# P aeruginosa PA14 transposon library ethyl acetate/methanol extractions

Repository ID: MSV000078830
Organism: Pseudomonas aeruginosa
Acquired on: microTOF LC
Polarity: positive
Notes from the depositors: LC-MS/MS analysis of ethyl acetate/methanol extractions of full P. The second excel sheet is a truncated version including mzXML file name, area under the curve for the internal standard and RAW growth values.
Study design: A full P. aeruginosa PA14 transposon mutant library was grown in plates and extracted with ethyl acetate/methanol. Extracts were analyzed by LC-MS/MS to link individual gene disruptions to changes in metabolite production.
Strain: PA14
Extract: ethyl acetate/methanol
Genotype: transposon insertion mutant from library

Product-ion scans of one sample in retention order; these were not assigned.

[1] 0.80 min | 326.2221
(70.0688,0.252)
(84.0424,0.298)
(114.0911,0.189)
(116.0742,0.592)
(120.0846,0.147)
(183.1467,0.151)
(213.1263,1.000)
(221.1171,0.134)
(257.0790,0.126)
(263.0619,0.126)

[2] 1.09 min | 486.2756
(86.0998,0.128)
(130.0553,0.161)
(164.1058,0.139)
(173.1358,0.117)
(183.1228,0.128)
(197.1311,0.139)
(208.0968,0.143)
(241.0939,0.114)
(243.1372,0.121)
(245.1197,1.000)

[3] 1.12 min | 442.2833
(86.0999,0.075)
(169.1359,0.148)
(185.1647,0.212)
(212.0919,0.098)
(213.0927,0.210)
(215.1414,0.122)
(217.1158,0.083)
(230.1166,1.000)
(231.1199,0.080)
(244.1374,0.148)

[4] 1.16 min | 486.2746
(86.0978,0.101)
(101.0725,0.125)
(197.1318,0.101)
(209.0952,0.083)
(228.1487,0.089)
(245.1172,1.000)
(256.0274,0.110)
(355.1617,0.101)
(366.1086,0.083)
(369.1730,0.086)

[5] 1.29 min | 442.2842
(70.0688,0.096)
(86.0999,0.131)
(185.1676,0.185)
(201.1522,0.080)
(211.1460,0.082)
(213.0890,0.147)
(227.0946,0.067)
(230.1149,1.000)
(244.1358,0.169)
(309.2068,0.067)

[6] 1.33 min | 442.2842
(86.1001,0.055)
(185.1675,0.055)
(188.0704,0.073)
(213.0877,0.255)
(214.0836,0.070)
(222.0944,0.060)
(230.1161,1.000)
(231.1268,0.070)
(244.1366,0.174)
(329.1810,0.055)

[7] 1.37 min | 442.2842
(70.0688,0.073)
(120.0845,0.057)
(133.0632,0.071)
(167.0885,0.051)
(185.1728,0.196)
(188.0732,0.064)
(213.0893,0.278)
(213.1616,0.060)
(230.1157,1.000)
(244.1331,0.100)

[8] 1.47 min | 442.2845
(86.0999,0.131)
(130.0627,0.066)
(133.0626,0.077)
(147.0828,0.096)
(173.1262,0.090)
(213.0924,0.376)
(230.1167,1.000)
(231.1149,0.167)
(244.1309,0.219)
(245.1293,0.081)

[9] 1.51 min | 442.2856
(86.1001,0.074)
(133.0607,0.074)
(173.1332,0.065)
(185.1681,0.114)
(200.1482,0.062)
(213.0874,0.265)
(227.1019,0.070)
(230.1174,1.000)
(231.1239,0.079)
(244.1297,0.127)

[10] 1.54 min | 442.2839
(86.1018,0.117)
(115.0942,0.079)
(169.1367,0.065)
(173.1279,0.120)
(185.1667,0.079)
(212.1016,0.064)
(213.1069,0.105)
(230.1148,1.000)
(231.1198,0.288)
(244.1300,0.127)

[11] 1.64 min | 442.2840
(86.0998,0.184)
(147.0785,0.194)
(169.1314,0.085)
(173.1307,0.133)
(185.1634,0.158)
(213.0938,0.188)
(230.1146,1.000)
(231.1212,0.220)
(244.1324,0.526)
(245.1321,0.078)

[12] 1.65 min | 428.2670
(86.0999,0.100)
(147.0804,0.352)
(150.0642,0.115)
(218.1220,0.112)
(226.1210,0.115)
(227.1022,0.187)
(234.0690,0.103)
(244.1338,1.000)
(245.1355,0.131)
(284.1242,0.090)
